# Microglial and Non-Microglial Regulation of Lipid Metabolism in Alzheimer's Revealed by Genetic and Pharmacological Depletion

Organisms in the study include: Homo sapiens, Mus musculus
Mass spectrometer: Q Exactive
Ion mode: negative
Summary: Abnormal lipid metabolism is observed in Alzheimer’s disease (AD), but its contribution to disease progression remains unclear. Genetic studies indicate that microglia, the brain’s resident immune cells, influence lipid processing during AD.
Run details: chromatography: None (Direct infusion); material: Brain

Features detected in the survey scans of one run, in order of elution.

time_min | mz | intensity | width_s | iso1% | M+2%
0.69 | 856.496 | 2.9e4 | 12 | - | -
0.70 | 746.408 | 3.4e4 | 9 | - | -
0.70 | 906.592 | 2.9e4 | 5 | - | -
0.70 | 919.597 | 2.9e4 | 5 | - | -
0.71 | 845.543 | 4.5e4 | 14 | - | -
0.71 | 802.493 | 3.9e4 | 17 | - | -
0.71 | 872.671 | 3.0e4 | 4 | - | -
0.71 | 824.527 | 2.9e4 | 5 | - | -
0.72 | 782.506 | 4.3e4 | 4 | - | -
0.72 | 751.425 | 4.2e4 | 17 | - | -
0.72 | 814.512 | 3.7e4 | 5 | - | -
0.72 | 852.524 | 3.4e4 | 9 | - | -
0.72 | 642.943 | 3.3e4 | 5 | - | -
0.72 | 859.658 | 3.1e4 | 6 | - | -
0.73 | 851.493 | 4.4e4 | 10 | - | -
0.73 | 591.399 | 3.6e4 | 9 | - | -
0.73 | 780.581 | 3.2e4 | 8 | - | -
0.73 | 904.651 | 2.7e4 | 7 | - | -
0.74 | 842.459 | 3.1e4 | 10 | - | -
0.74 | 852.838 | 2.8e4 | 4 | - | -
0.74 | 732.551 | 2.5e4 | 7 | - | -
0.74 | 849.572 | 2.5e4 | 8 | - | -
0.75 | 820.602 | 3.8e4 | 19 | - | -
0.75 | 858.549 | 3.3e4 | 19 | - | -
0.75 | 879.522 | 3.1e4 | 9 | - | -
0.75 | 873.637 | 2.9e4 | 9 | - | -
0.75 | 725.527 | 2.4e4 | 5 | - | -
0.76 | 864.501 | 3.9e4 | 14 | - | -
0.76 | 903.521 | 3.9e4 | 3 | - | -
0.76 | 609.946 | 3.8e4 | 4 | - | -
0.76 | 852.638 | 3.5e4 | 13 | - | -
0.76 | 741.500 | 3.3e4 | 6 | - | -
0.76 | 769.458 | 2.8e4 | 5 | - | -
0.77 | 904.595 | 3.4e4 | 3 | - | -
0.77 | 783.470 | 2.1e4 | 4 | - | -
0.78 | 740.424 | 3.0e4 | 5 | - | -
0.79 | 819.570 | 3.2e4 | 4 | - | -
0.80 | 685.588 | 3.6e4 | 11 | - | -
0.80 | 914.494 | 2.5e4 | 5 | - | -
0.81 | 656.572 | 2.9e4 | 4 | - | -
0.82 | 834.482 | 4.1e4 | 20 | - | -
0.82 | 838.518 | 3.1e4 | 5 | - | -
0.83 | 923.608 | 4.0e4 | 16 | - | -
0.83 | 795.593 | 3.5e4 | 12 | - | -
0.83 | 590.497 | 3.1e4 | 7 | - | -
0.83 | 821.465 | 2.9e4 | 4 | - | -
0.83 | 531.302 | 2.7e4 | 4 | - | -
0.84 | 704.941 | 4.2e4 | 10 | - | -
0.84 | 834.575 | 3.9e4 | 24 | - | -
0.84 | 832.540 | 3.6e4 | 16 | - | -
0.84 | 688.946 | 2.6e4 | 4 | - | -
0.85 | 860.470 | 2.9e4 | 10 | - | -
0.85 | 838.536 | 4.3e4 | 13 | - | -
0.85 | 545.318 | 4.3e4 | 20 | - | -
0.85 | 888.501 | 4.2e4 | 12 | - | -
0.85 | 604.513 | 4.1e4 | 37 | - | -
0.85 | 851.519 | 4.1e4 | 29 | - | -
0.85 | 884.444 | 4.0e4 | 7 | - | -
0.85 | 820.639 | 3.8e4 | 8 | - | -
0.85 | 904.513 | 3.7e4 | 14 | - | -
0.85 | 684.471 | 3.5e4 | 6 | - | -
0.85 | 903.520 | 3.5e4 | 5 | - | -
0.85 | 783.567 | 3.1e4 | 7 | - | -
0.85 | 670.939 | 2.8e4 | 2 | - | -
0.86 | 807.675 | 3.1e4 | 15 | - | -
0.86 | 895.577 | 3.0e4 | 4 | - | -
0.87 | 876.482 | 3.8e4 | 7 | - | -
0.88 | 628.379 | 3.9e4 | 4 | - | -
0.88 | 902.634 | 3.7e4 | 6 | - | -
0.88 | 860.553 | 3.5e4 | 7 | - | -
0.88 | 920.588 | 3.4e4 | 7 | - | -
0.88 | 831.485 | 2.6e4 | 5 | - | -
0.89 | 822.489 | 3.6e4 | 4 | - | -
0.89 | 732.551 | 3.2e4 | 4 | - | -
0.90 | 753.559 | 4.0e4 | 11 | - | -
0.91 | 819.571 | 3.5e4 | 6 | - | -
0.91 | 905.516 | 3.4e4 | 6 | - | -
0.92 | 823.540 | 4.1e4 | 10 | - | -
0.92 | 702.541 | 3.9e4 | 48 | - | -
0.92 | 588.952 | 3.3e4 | 9 | - | -
0.92 | 835.575 | 2.2e4 | 5 | - | -
0.93 | 659.517 | 4.4e4 | 54 | - | -
0.93 | 609.946 | 3.8e4 | 4 | - | -
0.93 | 873.593 | 3.6e4 | 14 | - | -
0.93 | 992.920 | 2.9e4 | 7 | - | -
0.93 | 904.651 | 2.9e4 | 4 | - | -
0.93 | 886.441 | 2.7e4 | 4 | - | -
0.94 | 846.478 | 3.0e4 | 7 | - | -
0.94 | 838.519 | 2.8e4 | 4 | - | -
0.94 | 702.468 | 2.7e4 | 5 | - | -
0.95 | 960.930 | 2.8e4 | 5 | - | -
0.95 | 864.612 | 2.7e4 | 4 | - | -
0.95 | 824.473 | 2.7e4 | 3 | - | -
0.96 | 692.939 | 3.8e4 | 10 | - | -
0.97 | 879.497 | 4.0e4 | 4 | - | -
0.97 | 751.425 | 3.9e4 | 13 | - | -
0.97 | 900.482 | 2.8e4 | 4 | - | -
0.97 | 641.524 | 2.6e4 | 8 | - | -
0.98 | 851.588 | 2.9e4 | 5 | - | -
0.99 | 844.483 | 2.9e4 | 6 | - | -
0.99 | 874.603 | 2.9e4 | 9 | - | -
0.99 | 758.566 | 2.8e4 | 5 | - | -
1.00 | 860.553 | 3.0e4 | 3 | - | -
1.01 | 702.530 | 3.1e4 | 4 | - | -
1.01 | 656.572 | 2.8e4 | 5 | - | -
1.01 | 567.443 | 2.4e4 | 7 | - | -
1.02 | 718.535 | 2.9e4 | 6 | - | -
1.03 | 735.470 | 4.3e4 | 5 | - | -
1.03 | 876.482 | 3.8e4 | 7 | - | -
1.03 | 780.408 | 3.8e4 | 25 | - | -
1.03 | 704.941 | 3.7e4 | 6 | - | -
1.04 | 822.488 | 3.8e4 | 12 | - | -
1.04 | 932.491 | 3.8e4 | 7 | - | -
1.04 | 779.476 | 3.5e4 | 10 | - | -
1.04 | 838.536 | 3.5e4 | 4 | - | -
1.04 | 873.637 | 3.5e4 | 7 | - | -
1.04 | 542.949 | 3.2e4 | 7 | - | -
1.05 | 832.541 | 3.6e4 | 8 | - | -
1.05 | 741.500 | 3.5e4 | 10 | - | -
1.05 | 769.458 | 3.4e4 | 9 | - | -
1.05 | 795.593 | 3.3e4 | 8 | - | -
1.05 | 822.630 | 3.1e4 | 9 | - | -
1.05 | 898.485 | 4.0e4 | 13 | - | -
1.05 | 746.408 | 3.9e4 | 14 | - | -
1.05 | 880.608 | 3.6e4 | 8 | - | -
1.05 | 992.919 | 3.3e4 | 5 | - | -
1.05 | 896.488 | 2.8e4 | 6 | - | -
1.05 | 684.471 | 2.7e4 | 5 | - | -
1.05 | 936.916 | 2.7e4 | 5 | - | -
1.05 | 780.581 | 2.3e4 | 6 | - | -
1.06 | 532.296 | 4.0e4 | 14 | - | -
1.06 | 895.577 | 4.0e4 | 12 | - | -
1.06 | 845.606 | 3.9e4 | 20 | - | -
1.06 | 821.465 | 3.7e4 | 9 | - | -
1.06 | 753.559 | 3.6e4 | 6 | - | -
1.06 | 655.504 | 3.6e4 | 17 | - | -
1.06 | 604.513 | 3.3e4 | 5 | - | -
1.07 | 800.561 | 4.5e4 | 22 | - | -
1.07 | 845.543 | 3.9e4 | 18 | - | -
1.07 | 870.617 | 3.8e4 | 10 | - | -
1.07 | 814.514 | 3.1e4 | 6 | - | -
1.08 | 968.939 | 4.3e4 | 20 | - | -
1.08 | 591.400 | 3.7e4 | 7 | - | -
1.08 | 786.847 | 3.6e4 | 4 | - | -
1.08 | 782.506 | 3.4e4 | 7 | - | -
1.08 | 842.929 | 3.4e4 | 11 | - | -
1.08 | 862.552 | 3.1e4 | 4 | - | -
1.08 | 886.441 | 3.1e4 | 5 | - | -
1.08 | 942.922 | 2.6e4 | 10 | - | -
1.09 | 874.649 | 4.4e4 | 7 | - | -
1.09 | 844.483 | 4.2e4 | 4 | - | -
1.09 | 509.953 | 4.2e4 | 11 | - | -
1.09 | 864.501 | 3.9e4 | 9 | - | -
1.09 | 688.946 | 3.9e4 | 7 | - | -
1.09 | 651.472 | 3.8e4 | 8 | - | -
1.09 | 806.499 | 3.7e4 | 19 | - | -
1.09 | 642.942 | 3.5e4 | 5 | - | -
1.09 | 506.322 | 3.5e4 | 9 | - | -
1.09 | 884.444 | 3.3e4 | 10 | - | -
1.09 | 902.634 | 2.8e4 | 8 | - | -
1.09 | 738.537 | 2.3e4 | 4 | - | -
1.10 | 592.946 | 4.1e4 | 6 | - | -
1.10 | 868.475 | 3.9e4 | 2 | - | -
1.10 | 782.602 | 2.9e4 | 5 | - | -
1.11 | 609.946 | 3.7e4 | 6 | - | -
1.11 | 921.925 | 3.0e4 | 4 | - | -
1.12 | 866.499 | 3.7e4 | 8 | - | -
1.12 | 830.624 | 3.7e4 | 4 | - | -
1.16 | 587.976 | 3.7e2 | 3 | - | -
1.16 | 587.966 | 3.6e2 | 4 | - | -
1.16 | 587.953 | 2.6e2 | 8 | - | -
1.17 | 587.992 | 3.4e2 | 3 | - | -
1.17 | 587.918 | 3.1e2 | 10 | - | -
1.18 | 587.909 | 2.3e2 | 5 | 117 | -
1.19 | 587.374 | 1.8e2 | 3 | - | -
1.19 | 587.849 | 4.6e2 | 8 | - | -
1.19 | 587.878 | 3.4e2 | 3 | 64 | -
1.19 | 587.889 | 2.8e2 | 9 | - | -
1.20 | 587.868 | 3.3e2 | 9 | 67 | -
1.21 | 587.312 | 2.7e2 | 3 | - | -
1.22 | 588.399 | 1.8e2 | 5 | - | -
1.23 | 587.346 | 2.1e2 | 6 | - | -
1.26 | 587.820 | 3.1e2 | 20 | - | -
1.26 | 588.304 | 1.6e2 | 7 | - | -
1.26 | 588.329 | 2.7e2 | 8 | - | -
1.27 | 588.358 | 3.0e2 | 7 | - | -
1.27 | 587.326 | 2.8e2 | 7 | - | -
1.27 | 587.336 | 2.6e2 | 7 | - | -
1.29 | 588.282 | 1.4e2 | 4 | - | -
1.30 | 587.257 | 1.7e2 | 4 | - | -
1.31 | 587.755 | 5.4e2 | 13 | - | -
1.33 | 587.774 | 4.8e2 | 16 | - | -
1.36 | 587.783 | 4.0e2 | 5 | - | -
1.36 | 587.800 | 3.6e2 | 9 | - | -
1.36 | 587.793 | 3.6e2 | 10 | - | -
1.36 | 587.296 | 1.7e2 | 4 | - | -
1.40 | 588.290 | 3.2e2 | 3 | - | -
1.40 | 587.275 | 1.5e2 | 3 | - | -
1.41 | 588.346 | 1.8e2 | 5 | - | -
1.42 | 663.453 | 3.1e2 | 7 | - | -
